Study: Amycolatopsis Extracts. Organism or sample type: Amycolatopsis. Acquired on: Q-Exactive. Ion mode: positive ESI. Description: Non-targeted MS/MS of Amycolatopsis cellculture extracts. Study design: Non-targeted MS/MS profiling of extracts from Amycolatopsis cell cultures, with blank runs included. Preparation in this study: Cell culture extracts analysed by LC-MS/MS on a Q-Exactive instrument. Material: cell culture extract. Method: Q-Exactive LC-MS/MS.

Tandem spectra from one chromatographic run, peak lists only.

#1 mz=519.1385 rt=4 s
91.0574 | 157
100.9345 | 27
138.1333 | 25
149.0451 | 149
167.0557 | 364
225.0441 | 27
233.0259 | 27
239.0949 | 37
281.0505 | 109
283.0298 | 67
299.0614 | 1000
313.1119 | 34
344.9748 | 200
359.0269 | 48
415.0383 | 46

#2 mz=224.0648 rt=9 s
153.3639 | 92
162.0149 | 92
224.0658 | 1000

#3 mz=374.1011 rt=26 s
91.0575 | 854
92.0569 | 343
93.0542 | 100
174.9138 | 63
271.9764 | 93
286.0083 | 128
287.0074 | 319
288.0074 | 891
358.0675 | 1000

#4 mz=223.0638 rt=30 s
121.0281 | 22
122.0597 | 66
149.0236 | 103
150.0551 | 1000
164.0708 | 62
191.0818 | 41
199.9621 | 121
199.9983 | 46
217.9728 | 120
223.0612 | 21

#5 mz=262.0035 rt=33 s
179.9496 | 34
197.9610 | 672
211.9406 | 105
215.9719 | 818
220.9772 | 1000
229.9514 | 34
238.9876 | 448
262.0034 | 40

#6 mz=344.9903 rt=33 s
78.0779 | 24
197.9609 | 426
211.9405 | 27
215.9717 | 495
247.9773 | 138
261.2292 | 30
265.9867 | 49
275.9715 | 146
303.9350 | 32
303.9657 | 932
316.9093 | 27
317.0251 | 145
321.9770 | 1000
344.9871 | 36

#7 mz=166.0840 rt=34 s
83.9301 | 14
84.9596 | 15
96.0445 | 14
103.0541 | 14
106.0373 | 10
107.0490 | 13
111.0203 | 10
119.9505 | 10
120.0808 | 435
122.0362 | 17
124.0392 | 16
131.0414 | 34
131.0499 | 12
132.0256 | 18
138.0553 | 32
142.9671 | 389
148.0759 | 59
148.1125 | 16
151.9886 | 9
166.0844 | 1000

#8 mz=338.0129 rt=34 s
128.0345 | 42
253.7586 | 56
268.9920 | 281
296.9872 | 242
310.9664 | 117
314.9979 | 1000

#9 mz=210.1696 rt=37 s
116.8408 | 130
146.0614 | 124
147.0441 | 280
151.0395 | 526
176.9821 | 160
186.9660 | 165
192.0656 | 474
192.1023 | 1000

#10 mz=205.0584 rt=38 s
90.9477 | 34
105.9349 | 59
123.9454 | 127
128.9509 | 167
135.9454 | 59
139.0318 | 28
146.9615 | 125
149.0117 | 25
149.0235 | 152
163.9405 | 437
181.9507 | 213
186.9567 | 38
205.0588 | 1000

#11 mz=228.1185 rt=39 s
85.0399 | 31
105.9346 | 33
113.1076 | 32
113.9638 | 26
128.9506 | 78
141.1023 | 500
146.9612 | 40
163.9404 | 198
169.0974 | 147
181.9504 | 149
184.9951 | 18
186.9561 | 76
211.1081 | 891
228.1211 | 1000

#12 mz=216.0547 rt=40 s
84.9600 | 125
86.0967 | 32
97.9914 | 277
99.1356 | 21
116.0022 | 407
129.1025 | 101
134.0127 | 349
141.1019 | 24
142.1057 | 45
143.9971 | 32
151.9908 | 20
152.0235 | 35
154.0863 | 28
157.0264 | 1000
162.0075 | 100
170.1371 | 134
171.1133 | 152
175.0278 | 35
188.0597 | 369
192.9477 | 20
198.1320 | 46
204.0546 | 45
206.0700 | 353
216.0538 | 166
